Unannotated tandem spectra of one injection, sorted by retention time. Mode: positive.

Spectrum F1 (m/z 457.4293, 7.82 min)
218.1173[100]; 330.2341[33]; 331.2402[27]; 439.3312[24]; 188.1020[19]; 286.2108[18];
168.0760[16]; 338.1891[16]; 216.1217[16]; 151.0540[15]

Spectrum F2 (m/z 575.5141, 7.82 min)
299.1962[100]; 323.1946[61]; 573.3309[38]; 300.1990[35]; 324.1964[26]; 397.1443[21];
345.1633[20]; 295.2112[19]; 278.1335[19]; 571.4429[18]

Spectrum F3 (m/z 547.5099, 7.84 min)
311.1886[100]; 293.1785[61]; 329.1986[31]; 294.1845[20]; 545.3996[17]; 312.1924[15];
545.3600[13]; 330.2047[11]; 313.1985[9]; 351.2574[7]

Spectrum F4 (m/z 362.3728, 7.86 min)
301.7051[100]; 167.1461[97]; 235.1266[95]; 261.1149[86]; 250.1671[85]; 192.0725[83];
189.1163[81]; 226.9498[81]; 158.9688[80]; 165.0891[78]

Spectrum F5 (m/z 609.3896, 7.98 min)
550.2538[100]; 531.2354[93]; 591.2656[50]; 559.2404[49]; 560.2443[44]; 519.2244[41];
485.2302[41]; 475.2112[39]; 515.2371[37]; 499.2195[36]

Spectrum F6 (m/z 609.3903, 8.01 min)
550.2509[100]; 591.2558[57]; 549.2521[49]; 560.2340[48]; 521.2482[41]; 515.2425[41];
516.2427[38]; 551.2560[36]; 475.2064[30]; 592.2633[29]

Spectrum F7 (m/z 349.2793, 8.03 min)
221.1127[100]; 181.0683[37]; 249.1424[31]; 333.2410[26]; 222.1143[17]; 205.1528[16];
209.1252[15]; 307.3783[15]; 334.2073[14]; 149.0960[13]

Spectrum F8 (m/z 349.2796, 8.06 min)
221.1140[100]; 181.0658[31]; 347.1846[24]; 333.2366[23]; 249.1451[23]; 227.1952[14];
270.9124[14]; 235.1279[14]; 157.1178[14]; 265.2094[13]

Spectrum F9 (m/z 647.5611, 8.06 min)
343.1926[100]; 361.2058[44]; 344.2002[35]; 345.2221[16]; 362.2070[15]; 136.9893[11];
261.1528[11]; 416.7240[11]; 614.3861[11]; 333.2408[10]

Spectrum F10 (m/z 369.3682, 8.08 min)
327.2313[100]; 299.1965[79]; 147.1152[27]; 330.2793[24]; 367.1775[23]; 285.1527[20];
176.1500[19]; 181.0272[19]; 205.0846[19]; 285.2435[18]

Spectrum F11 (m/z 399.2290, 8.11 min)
319.2198[100]; 299.1931[50]; 349.2042[50]; 343.1903[46]; 379.1760[43]; 397.4401[42];
396.2438[34]; 61.9073[34]; 389.7111[32]; 387.3459[31]

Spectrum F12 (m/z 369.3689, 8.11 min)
327.2269[100]; 299.1961[63]; 328.2284[42]; 119.0896[34]; 329.1553[28]; 201.1200[28];
243.2433[27]; 319.2024[26]; 280.3044[25]; 109.1016[25]

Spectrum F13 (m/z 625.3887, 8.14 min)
538.2471[100]; 343.1942[92]; 349.2125[86]; 325.2109[59]; 344.1951[49]; 493.2568[43];
537.2398[38]; 503.2321[37]; 492.2198[35]; 424.9256[33]

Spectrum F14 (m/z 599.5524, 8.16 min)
337.2055[100]; 319.1925[71]; 338.2098[31]; 325.2114[14]; 361.2361[11]; 133.0975[10];
562.5201[9]; 320.1974[9]; 251.1560[9]; 355.2200[9]

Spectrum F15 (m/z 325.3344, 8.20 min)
299.8873[100]; 323.2162[100]; 274.1478[91]; 304.2184[89]; 109.0981[86]; 201.0491[83];
265.9692[83]; 292.1779[81]; 167.0939[80]; 233.1027[80]

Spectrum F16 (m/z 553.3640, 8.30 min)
287.1588[100]; 325.2174[98]; 415.7654[98]; 518.8296[87]; 226.9490[86]; 515.2313[84];
538.8257[84]; 173.0759[82]; 219.1360[82]; 284.9442[82]

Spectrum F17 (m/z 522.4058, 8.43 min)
504.3407[100]; 215.0227[93]; 176.1580[91]; 388.1844[91]; 136.0336[89]; 161.0786[89];
299.2379[89]; 327.2089[87]; 499.5479[87]; 518.3170[86]

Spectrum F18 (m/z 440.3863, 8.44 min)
380.2791[100]; 381.2806[39]; 422.2921[34]; 172.0587[34]; 398.2819[21]; 363.2733[19];
348.2552[16]; 96.0449[15]; 362.2679[15]; 97.0322[14]

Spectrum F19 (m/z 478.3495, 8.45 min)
435.3621[100]; 435.2836[80]; 476.2534[66]; 475.3146[64]; 440.3122[54]; 421.7358[53];
95.0891[50]; 121.1027[50]; 284.0786[49]; 476.3533[47]

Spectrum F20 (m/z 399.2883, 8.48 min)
381.3112[100]; 397.4255[100]; 397.2465[93]; 257.0946[90]; 159.0647[84]; 364.3722[84];
384.3406[84]; 185.1364[83]; 289.2112[81]; 245.2653[80]

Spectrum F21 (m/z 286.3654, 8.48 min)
284.2936[100]; 268.2696[57]; 174.1485[51]; 181.0008[51]; 235.1710[51]; 143.0196[48];
252.0905[45]; 181.0490[44]; 284.1427[44]; 137.0058[43]

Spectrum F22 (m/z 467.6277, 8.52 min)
262.9281[100]; 231.0752[84]; 397.0211[83]; 375.1577[79]; 376.7745[79]; 388.1850[78];
175.0138[73]; 277.0956[71]; 339.8745[71]; 134.9775[70]

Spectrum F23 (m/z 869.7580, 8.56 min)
446.2881[100]; 447.2893[35]; 386.2636[18]; 387.2669[6]; 448.2923[5]; 364.2839[4]

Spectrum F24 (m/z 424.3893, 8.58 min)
364.2832[100]; 237.2196[24]; 365.2848[21]; 382.2932[15]; 96.0427[11]; 188.0880[8];
170.0807[6]; 111.0436[6]; 238.2255[5]; 110.0587[4]

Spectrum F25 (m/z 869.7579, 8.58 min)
446.2856[100]; 447.2884[31]; 386.2654[10]; 448.2825[5]; 226.9529[3]; 446.3540[3];
365.2794[3]; 387.2723[3]; 646.3590[3]; 342.1630[3]

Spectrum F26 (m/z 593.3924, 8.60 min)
533.2525[100]; 534.2538[32]; 519.2339[23]; 447.2083[16]; 535.2607[15]; 463.2289[15];
520.2523[15]; 505.2207[14]; 462.2325[14]; 461.2223[13]

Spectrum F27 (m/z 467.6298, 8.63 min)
465.2816[100]; 149.0572[98]; 142.8738[90]; 389.0040[82]; 219.1036[81]; 465.2363[81];
147.1150[79]; 393.3097[74]; 177.1205[71]; 252.0899[69]

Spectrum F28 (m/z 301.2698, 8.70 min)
258.2514[100]; 259.2531[26]; 240.2393[23]; 257.2484[16]; 239.2319[16]; 276.2914[15];
276.2639[15]; 222.2258[13]; 164.1468[13]; 173.9099[12]

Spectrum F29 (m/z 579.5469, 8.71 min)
301.2100[100]; 509.3046[34]; 508.3050[27]; 577.3054[18]; 302.2119[16]; 510.3054[15];
577.4114[12]; 577.3565[10]; 510.3464[10]; 516.3265[8]

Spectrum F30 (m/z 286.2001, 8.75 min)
268.1330[100]; 174.0894[72]; 269.1357[20]; 156.1395[14]; 284.2935[12]; 186.0891[11];
240.1383[10]; 230.0455[9]; 284.3306[7]; 175.0910[7]

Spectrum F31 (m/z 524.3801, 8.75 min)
522.5945[100]; 522.3607[10]; 257.2634[10]; 443.1535[9]; 279.2293[9]; 261.1593[8];
441.1491[8]; 123.1102[8]; 225.0406[8]; 391.2251[8]

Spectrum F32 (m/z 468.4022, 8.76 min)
466.5329[100]; 268.1318[20]; 466.3458[8]; 465.3489[8]; 466.3148[7]; 155.1485[6];
424.3141[6]; 301.2077[5]; 314.2021[5]; 221.1736[5]

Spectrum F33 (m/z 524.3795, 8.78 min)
522.5959[100]; 301.2123[24]; 522.3091[12]; 257.2475[10]; 521.3350[10]; 320.8615[9];
469.3302[9]; 339.1152[8]; 121.0982[8]; 409.3474[8]

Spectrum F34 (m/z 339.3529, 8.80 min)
257.2467[100]; 295.1932[85]; 331.2140[79]; 294.2302[75]; 313.2051[69]; 301.2094[64];
303.2374[62]; 337.1655[49]; 331.1638[32]; 285.2268[27]

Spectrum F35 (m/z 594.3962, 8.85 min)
533.2496[100]; 295.1960[50]; 551.4344[46]; 534.2602[39]; 313.2063[37]; 594.3995[36];
331.2169[28]; 552.4326[28]; 592.3445[24]; 314.2041[22]

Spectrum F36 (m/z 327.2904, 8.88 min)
325.3304[100]; 266.2561[84]; 305.2085[61]; 163.1611[53]; 265.2485[51]; 286.3076[50];
313.2014[50]; 321.2089[48]; 109.0661[47]; 137.1311[47]

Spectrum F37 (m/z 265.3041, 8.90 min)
263.1222[100]; 247.2399[20]; 110.1014[11]; 86.8757[11]; 78.1092[11]; 239.8440[10];
170.1145[10]; 119.0178[9]; 163.0695[9]; 139.0768[9]

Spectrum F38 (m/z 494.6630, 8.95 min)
226.9504[100]; 185.1358[83]; 491.3409[82]; 158.9713[77]; 454.3405[68]; 215.1449[67];
244.0599[65]; 313.2886[59]; 418.3050[59]; 470.1832[59]

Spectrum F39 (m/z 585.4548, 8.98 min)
327.2251[100]; 383.2159[79]; 384.2204[34]; 328.2286[30]; 329.2397[21]; 583.4174[20];
437.1905[18]; 387.6662[16]; 518.3340[16]; 547.8424[14]

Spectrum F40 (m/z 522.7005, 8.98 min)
270.3241[100]; 305.1735[76]; 520.5745[61]; 271.3227[60]; 473.2386[60]; 270.2898[59];
249.1126[57]; 263.1208[53]; 480.5524[53]; 275.2031[52]

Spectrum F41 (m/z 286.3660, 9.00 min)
284.2942[100]; 268.2936[24]; 220.9281[20]; 172.1683[17]; 284.3388[15]; 164.1461[14];
269.1523[14]; 140.1135[14]; 163.0999[14]; 136.1215[13]

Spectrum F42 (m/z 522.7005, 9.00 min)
520.5782[100]; 322.9849[55]; 189.0715[48]; 302.2048[48]; 480.4779[47]; 212.9030[45];
265.2489[43]; 513.2808[43]; 519.3331[43]; 520.3154[42]

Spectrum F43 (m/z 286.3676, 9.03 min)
284.2945[100]; 226.8346[30]; 220.9318[29]; 262.1659[29]; 195.9490[28]; 101.0814[27];
202.1705[27]; 211.1470[26]; 93.8952[25]; 235.1638[25]

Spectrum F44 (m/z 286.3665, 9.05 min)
284.2939[100]; 243.1401[3]; 268.3012[3]; 143.9267[2]; 204.0081[2]; 248.2496[2];
220.9291[2]; 261.0233[2]; 181.9595[2]; 267.1904[2]

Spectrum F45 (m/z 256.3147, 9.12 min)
194.1169[100]; 167.1430[83]; 84.0187[78]; 117.0864[77]; 116.1516[75]; 103.9663[72];
195.0246[71]; 195.9121[71]; 214.0099[71]; 123.1115[69]

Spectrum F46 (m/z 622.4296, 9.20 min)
545.2504[100]; 573.2501[39]; 158.9679[35]; 503.2345[32]; 619.4302[32]; 564.2722[27];
422.2501[25]; 605.2806[25]; 565.2582[23]; 460.2321[22]

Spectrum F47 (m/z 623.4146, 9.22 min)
545.2527[100]; 605.2748[70]; 546.2552[60]; 573.2449[58]; 547.2582[44]; 535.2709[36];
564.2739[33]; 536.2765[29]; 591.2595[27]; 574.2534[25]

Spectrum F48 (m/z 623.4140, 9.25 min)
545.2459[100]; 226.9495[54]; 591.2612[46]; 605.2778[39]; 536.2743[38]; 422.2417[38];
620.4022[36]; 499.2109[34]; 573.2547[33]; 606.2823[33]

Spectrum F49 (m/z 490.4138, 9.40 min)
288.9207[100]; 455.5049[66]; 251.1160[65]; 430.2954[63]; 130.0241[61]; 381.3078[61];
216.9307[56]; 281.1391[56]; 416.0426[54]; 483.7701[54]

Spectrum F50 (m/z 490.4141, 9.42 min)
451.3183[100]; 226.9529[70]; 288.9182[63]; 488.3251[55]; 485.3370[44]; 451.3673[34];
401.0725[33]; 447.2652[32]; 353.0724[30]; 460.0141[30]

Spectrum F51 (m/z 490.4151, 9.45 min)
270.3139[100]; 172.1835[66]; 423.0133[48]; 288.9272[42]; 356.9048[42]; 442.1880[42];
451.3145[41]; 212.1395[40]; 365.1322[40]; 158.9632[39]

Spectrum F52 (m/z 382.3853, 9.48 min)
285.2486[100]; 366.0720[89]; 226.9509[86]; 361.2298[86]; 183.1772[84]; 255.2104[82];
238.2278[81]; 211.1465[79]; 295.3316[72]; 131.0862[70]

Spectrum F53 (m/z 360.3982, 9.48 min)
105.0699[100]; 226.9551[65]; 106.0727[59]; 287.1473[36]; 153.0527[35]; 122.0973[31];
276.9148[30]; 256.2706[30]; 330.0425[28]; 103.0533[26]

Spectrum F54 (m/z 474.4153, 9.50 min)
471.3218[100]; 415.3023[63]; 217.0511[54]; 118.0552[51]; 200.8619[49]; 414.2989[49];
96.0416[47]; 330.1650[46]; 172.1076[45]; 121.0995[44]

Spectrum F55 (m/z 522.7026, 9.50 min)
270.3153[100]; 301.0597[96]; 520.5754[93]; 456.3581[86]; 444.9704[80]; 486.5100[79];
519.3742[79]; 184.8852[77]; 231.2095[77]; 182.0905[75]

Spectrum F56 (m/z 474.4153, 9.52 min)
414.2971[100]; 472.4899[56]; 435.3237[48]; 248.0726[44]; 166.0526[41]; 382.1046[41];
363.1755[39]; 435.3756[38]; 200.9529[36]; 472.3841[36]

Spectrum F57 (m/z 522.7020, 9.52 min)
433.2067[100]; 252.9007[97]; 238.9003[87]; 337.2057[80]; 184.8882[77]; 320.8552[75];
270.3101[72]; 487.3524[72]; 521.0845[67]; 520.5758[60]

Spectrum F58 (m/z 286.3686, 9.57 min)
220.9349[100]; 252.2048[71]; 237.1349[69]; 238.9771[68]; 117.9620[62]; 179.1403[57];
244.2291[56]; 237.2421[51]; 284.2923[49]

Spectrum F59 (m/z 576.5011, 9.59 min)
574.4052[100]; 226.9480[76]; 442.8696[75]; 565.8924[44]; 327.2098[35]; 502.8183[35];
543.2886[34]; 321.2188[34]; 529.6550[32]; 306.8868[31]

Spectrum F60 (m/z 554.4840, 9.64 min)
551.6212[100]; 551.9020[82]; 552.3073[79]; 521.3355[78]; 551.3425[77]; 298.6752[74];
133.0850[66]; 517.2723[62]; 543.3686[60]; 333.1987[54]

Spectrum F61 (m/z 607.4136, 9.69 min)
547.2695[100]; 548.2693[51]; 472.9025[37]; 549.2654[32]; 576.3851[32]; 605.4324[31];
576.8839[29]; 447.2086[25]; 460.2250[24]; 462.2404[22]

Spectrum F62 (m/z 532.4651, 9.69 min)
226.9524[100]; 158.9859[78]; 254.1374[74]; 530.8806[74]; 362.3091[71]; 201.1586[68];
204.1501[68]; 361.2880[68]; 530.4084[62]; 176.9664[60]

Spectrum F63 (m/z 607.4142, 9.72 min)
547.2675[100]; 548.2687[80]; 576.3823[52]; 460.2254[42]; 604.4182[41]; 605.4335[37];
446.2023[31]; 431.1843[28]; 607.4069[28]; 519.2652[27]

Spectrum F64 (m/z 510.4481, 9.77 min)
508.5789[100]; 158.9657[8]; 226.9561[8]; 329.1179[7]; 397.2327[7]; 377.2396[7];
507.8659[7]; 452.1444[6]; 199.1034[6]; 385.1733[6]

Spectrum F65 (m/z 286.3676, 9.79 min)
117.0917[100]; 153.1271[69]; 284.2966[65]; 265.8871[64]; 216.0441[58]; 247.2403[58];
257.7122[56]; 194.1643[55]; 103.0776[53]; 131.1091[52]

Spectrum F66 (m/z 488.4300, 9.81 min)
379.3281[100]; 485.3437[91]; 173.0960[76]; 216.9167[70]; 477.3376[68]; 420.8824[64];
226.9478[62]; 351.2169[61]; 232.1305[60]; 233.1838[60]

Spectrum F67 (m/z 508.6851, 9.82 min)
188.1008[100]; 196.1157[87]; 439.1593[87]; 439.2093[85]; 301.1221[80]; 317.1702[80];
499.5585[80]; 226.9509[75]; 314.2496[75]; 279.1878[70]

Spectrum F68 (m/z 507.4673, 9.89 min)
441.3365[100]; 439.1511[85]; 256.3117[68]; 190.2303[59]; 505.3441[58]; 240.2717[57];
504.7995[57]; 158.9782[52]; 505.2457[52]; 476.2853[51]

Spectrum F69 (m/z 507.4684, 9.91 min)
235.9574[100]; 169.0799[93]; 505.3433[93]; 499.3618[90]; 505.3550[88]; 352.8076[83];
131.0817[80]; 467.5358[80]; 482.2625[80]; 232.1124[77]

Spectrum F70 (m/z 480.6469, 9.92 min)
310.0869[100]; 444.3206[91]; 97.0252[78]; 441.3014[72]; 463.5085[71]; 365.3148[69];
317.9079[66]; 370.8430[66]; 257.2080[65]; 317.2448[65]

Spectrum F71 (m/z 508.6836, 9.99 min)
226.9569[100]; 256.2608[100]; 306.8968[90]; 396.0794[83]; 213.1029[78]; 257.2014[78];
329.2370[78]; 243.2918[74]; 439.1619[70]; 441.3247[68]

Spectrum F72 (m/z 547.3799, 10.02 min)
545.3655[100]; 473.2051[62]; 532.2454[55]; 504.2547[43]; 475.2077[41]; 547.3768[40];
448.8577[38]; 511.3333[36]; 533.2526[34]; 155.1053[34]

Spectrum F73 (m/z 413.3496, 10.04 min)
410.4765[100]; 411.3473[74]; 411.4721[74]; 371.1672[41]; 373.1570[35]; 343.1300[33];
373.2570[32]; 393.3599[30]; 191.0956[29]; 374.9814[29]

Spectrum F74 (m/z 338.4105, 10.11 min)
303.3059[100]; 321.3099[92]; 156.1371[78]; 137.1283[66]; 170.1518[63]; 303.7281[60];
150.1360[57]; 226.2254[50]; 279.1380[46]; 122.1069[45]

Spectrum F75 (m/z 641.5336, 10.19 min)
383.2197[100]; 384.2163[75]; 475.2961[47]; 639.4075[46]; 532.3626[37]; 122.0938[33];
158.9641[33]; 343.2413[32]; 411.1697[31]; 411.2980[31]

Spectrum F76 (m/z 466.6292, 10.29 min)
212.1412[100]; 442.1588[38]; 402.7647[36]; 158.9698[35]; 213.1440[35]; 338.3039[34];
464.3615[34]; 187.0898[33]; 295.8792[33]; 174.9547[32]

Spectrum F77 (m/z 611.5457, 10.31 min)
284.3151[100]; 135.0020[86]; 135.0529[77]; 371.1764[77]; 609.0817[74]; 311.9292[70];
357.7850[70]; 472.8926[68]; 254.8704[67]; 312.2069[67]

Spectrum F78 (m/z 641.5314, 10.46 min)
383.2159[100]; 384.2198[38]; 611.9275[20]; 611.4161[18]; 385.2225[16]; 226.9491[12];
230.0352[12]; 638.4539[9]; 200.9523[9]; 451.3445[9]

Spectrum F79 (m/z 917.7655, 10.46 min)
639.2784[100]; 607.2512[74]; 579.2585[69]; 226.9483[56]; 494.5649[56]; 565.2411[51];
608.2568[50]; 640.2856[49]; 580.2663[44]; 430.9178[42]

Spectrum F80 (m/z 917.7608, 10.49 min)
226.9478[100]; 579.2588[73]; 607.2500[59]; 639.2809[40]; 565.2415[38]; 308.8898[30];
608.2623[30]; 580.2589[28]; 606.2513[26]; 858.5522[26]

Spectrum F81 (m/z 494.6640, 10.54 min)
226.9505[100]; 362.9213[33]; 158.9613[12]; 492.5494[11]; 357.1453[8]; 430.9091[8];
294.9379[7]; 295.0318[7]; 242.2809[7]; 407.1509[7]

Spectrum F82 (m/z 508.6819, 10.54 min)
414.7682[100]; 306.8932[89]; 371.1432[79]; 493.5693[74]; 277.2205[71]; 372.1828[67];
318.8001[64]; 479.3404[64]; 417.3691[63]; 478.5478[62]

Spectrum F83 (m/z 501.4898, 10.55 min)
226.9501[100]; 158.9608[12]; 320.8669[10]; 362.9252[9]; 227.9528[8]; 123.0856[8];
499.3590[7]; 294.9347[6]; 435.1250[6]; 157.1000[6]

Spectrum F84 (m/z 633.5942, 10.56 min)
226.9507[100]; 430.9125[64]; 362.9247[61]; 158.9618[27]; 631.4283[17]; 498.9024[14];
566.9101[11]; 294.9301[11]; 431.9118[10]; 461.3336[10]

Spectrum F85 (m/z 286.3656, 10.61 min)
284.2914[100]; 268.3009[9]; 185.0408[9]; 117.0911[9]; 156.1361[8]; 187.0956[7];
284.2353[7]; 184.8648[7]; 239.1415[7]; 88.8641[7]

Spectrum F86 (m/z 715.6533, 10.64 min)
487.3374[100]; 713.4323[85]; 517.3480[64]; 262.9043[60]; 465.3558[60]; 226.9538[56];
251.1620[50]; 446.8588[49]; 167.1382[44]; 514.9502[40]

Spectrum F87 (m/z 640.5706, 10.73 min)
226.9495[100]; 362.9240[79]; 430.9123[77]; 502.9326[60]; 158.9644[55]; 409.3058[55];
616.4182[55]; 636.9259[54]; 631.9745[52]; 506.3031[51]

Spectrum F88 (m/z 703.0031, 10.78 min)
430.9134[100]; 226.9516[77]; 362.9275[63]; 158.9632[34]; 566.8872[32]; 498.9051[30];
294.9362[22]; 499.9073[12]; 431.9172[11]; 634.8746[10]

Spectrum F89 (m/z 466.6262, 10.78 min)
242.2577[100]; 353.8086[100]; 403.8224[93]; 226.9527[84]; 420.7844[80]; 212.1496[77];
161.1293[73]; 371.1521[73]; 158.9592[71]; 161.0257[71]

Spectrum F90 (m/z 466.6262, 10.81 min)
284.8102[100]; 242.2825[99]; 306.0996[65]; 198.9893[57]; 226.9553[57]; 158.9621[56];
354.8009[53]; 440.1925[53]; 242.2481[52]; 449.7043[47]

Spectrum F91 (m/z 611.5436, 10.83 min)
388.8438[100]; 609.4542[97]; 155.0916[86]; 383.3111[73]; 576.3813[70]; 456.8624[69];
407.8432[66]; 543.4189[66]; 200.9471[65]; 326.2129[65]

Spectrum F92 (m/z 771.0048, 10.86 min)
226.9512[100]; 430.9159[95]; 498.9011[60]; 362.9269[55]; 634.8797[41]; 566.8912[30];
158.9619[30]; 431.9231[18]; 702.8623[14]; 294.9338[13]

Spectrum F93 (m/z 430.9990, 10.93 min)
226.9501[100]; 158.9626[19]; 227.9532[16]; 388.8592[9]; 228.9607[9]; 387.3421[9];
362.9301[8]; 335.1798[8]; 126.0286[8]; 120.9274[7]

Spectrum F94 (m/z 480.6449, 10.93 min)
242.2791[100]; 253.2131[77]; 258.2826[72]; 186.0986[70]; 372.8098[65]; 254.2813[64];
255.2851[61]; 226.9613[58]; 235.1249[58]; 266.1028[55]

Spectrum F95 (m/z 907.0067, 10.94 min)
226.9514[100]; 362.9238[31]; 770.8415[27]; 634.8688[23]; 158.9617[17]; 430.9094[17];
498.9030[17]; 702.8738[17]; 294.9428[17]; 592.2678[15]

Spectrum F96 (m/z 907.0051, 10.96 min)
226.9518[100]; 634.8766[45]; 566.9186[24]; 158.9634[16]; 770.8557[16]; 362.9268[13];
96.9750[11]; 163.1449[10]; 436.1986[10]; 702.8690[10]

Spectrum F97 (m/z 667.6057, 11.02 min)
226.9526[100]; 362.9260[44]; 498.8961[35]; 158.9624[33]; 430.9130[29]; 438.2830[23];
630.3325[22]; 531.6910[21]; 294.9373[18]; 431.9176[17]

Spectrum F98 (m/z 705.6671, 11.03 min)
226.9506[100]; 430.9140[95]; 158.9617[57]; 362.9265[35]; 489.3497[31]; 349.1994[30];
498.9055[26]; 566.8895[23]; 490.3667[22]; 517.3355[21]

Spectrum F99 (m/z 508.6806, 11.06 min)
506.5159[100]; 226.9486[91]; 506.5518[89]; 256.2954[77]; 485.0707[67]; 296.3261[65];
306.9009[62]; 268.2934[59]; 453.7895[57]; 308.3147[56]

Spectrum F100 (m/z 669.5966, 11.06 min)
158.9625[100]; 226.9516[74]; 430.9140[73]; 530.8302[40]; 362.9179[36]; 311.2902[33];
598.9034[28]; 650.7947[27]; 533.3392[24]; 242.9255[23]

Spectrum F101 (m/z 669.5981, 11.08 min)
226.9501[100]; 430.9102[30]; 634.8897[28]; 158.9631[27]; 465.3038[23]; 498.8969[22];
362.9245[18]; 334.1532[17]; 599.3950[16]; 249.1541[15]

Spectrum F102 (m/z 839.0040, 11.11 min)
227.0013[100]; 431.0152[21]; 567.0192[18]; 771.0225[17]; 703.0187[14]; 363.0045[13];
705.7016[13]; 499.0125[10]; 635.0143[10]; 706.6887[10]

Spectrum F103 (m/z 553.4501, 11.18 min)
497.2776[100]; 498.2795[29]; 442.2153[13]; 499.2811[10]; 254.2827[9]; 551.6271[8];
550.6320[7]; 441.2114[7]; 268.2987[6]; 492.5502[6]

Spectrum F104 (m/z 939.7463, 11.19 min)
629.2339[100]; 226.9503[73]; 630.2338[65]; 430.9175[45]; 566.8966[42]; 574.2477[41];
661.2589[39]; 514.2361[38]; 558.2238[33]; 570.2255[33]

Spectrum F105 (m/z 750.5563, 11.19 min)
709.3775[100]; 710.3849[50]; 711.3763[46]; 226.9509[26]; 712.3844[22]; 693.3392[12];
158.9642[11]; 320.8633[9]; 695.3557[9]; 494.5643[8]

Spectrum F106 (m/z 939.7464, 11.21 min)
629.2388[100]; 226.9490[73]; 937.5704[30]; 570.2230[28]; 558.2194[26]; 514.2312[24];
696.3087[23]; 630.2468[22]; 430.9091[20]; 661.2606[19]

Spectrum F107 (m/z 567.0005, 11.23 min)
227.0033[100]; 363.0097[75]; 431.0142[49]; 295.0052[31]; 159.0008[29]; 499.0211[17];
364.0119[7]; 160.0038[6]; 296.0121[5]; 533.0029[5]

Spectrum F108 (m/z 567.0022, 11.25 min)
227.0551[100]; 363.0943[78]; 431.1119[68]; 295.0752[27]; 159.0357[22]; 365.0966[13];
564.8163[12]; 564.8622[11]; 433.1293[8]; 432.1172[8]

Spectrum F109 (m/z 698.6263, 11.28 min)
227.0026[100]; 431.0171[48]; 363.0093[39]; 567.0117[28]; 669.6120[18]; 698.6354[14];
158.9976[13]; 432.0154[13]; 635.0212[13]; 695.6649[11]

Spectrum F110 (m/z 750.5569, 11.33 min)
709.3807[100]; 711.3802[51]; 710.3834[44]; 712.3834[17]; 713.3838[4]; 693.3505[3];
226.9512[2]

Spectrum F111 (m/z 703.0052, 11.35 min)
430.9128[100]; 226.9502[68]; 362.9251[39]; 699.4918[22]; 566.8885[21]; 158.9649[20];
498.9016[15]; 698.9820[14]; 431.9149[13]; 294.9416[9]

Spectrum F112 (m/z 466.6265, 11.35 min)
449.4844[100]; 464.2349[73]; 386.2498[66]; 226.9491[65]; 153.0535[59]; 357.1396[58];
297.3131[57]; 284.8234[55]; 242.2875[54]; 353.8004[54]

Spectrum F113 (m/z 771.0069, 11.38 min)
226.9501[100]; 430.9105[40]; 566.8865[35]; 362.9267[34]; 498.8998[30]; 360.9536[24];
417.0161[20]; 634.8722[19]; 294.9375[18]; 147.1185[18]

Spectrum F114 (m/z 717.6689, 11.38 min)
489.3541[100]; 251.1577[55]; 226.9536[51]; 467.3785[50]; 517.3490[45]; 179.1362[44];
715.5024[38]; 243.9386[36]; 158.9646[33]; 582.4104[33]

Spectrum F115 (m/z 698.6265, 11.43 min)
226.9503[100]; 430.9133[67]; 467.3709[61]; 566.8832[41]; 435.3429[35]; 669.4639[33];
362.9222[30]; 294.9333[22]; 158.9603[21]; 468.3691[19]

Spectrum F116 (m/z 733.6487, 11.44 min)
430.9141[100]; 494.5644[52]; 158.9633[42]; 498.8926[40]; 699.9952[40]; 566.8890[35];
431.9213[34]; 698.4771[31]; 362.9237[28]; 226.9524[28]

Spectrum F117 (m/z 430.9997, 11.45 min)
227.0153[100]; 159.0059[19]; 428.4245[11]; 209.0197[9]; 295.0213[9]; 429.4907[9];
160.0113[7]; 363.0172[7]; 228.0121[6]; 429.3587[6]

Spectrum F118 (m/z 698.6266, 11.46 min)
467.5043[100]; 227.0142[88]; 468.5074[61]; 435.4696[45]; 436.4683[31]; 499.0474[28];
567.0430[28]; 431.0311[27]; 635.0674[17]; 159.0054[15]

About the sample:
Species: Cyanobacteria
Acquired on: maXis
Study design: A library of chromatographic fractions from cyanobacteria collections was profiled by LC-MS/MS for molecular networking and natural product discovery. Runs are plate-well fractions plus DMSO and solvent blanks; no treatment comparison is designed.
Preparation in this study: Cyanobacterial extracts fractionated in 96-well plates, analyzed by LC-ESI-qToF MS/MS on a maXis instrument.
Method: LC-ESI-qToF MS/MS, maXis
Title: Cyanobacteria
Accession: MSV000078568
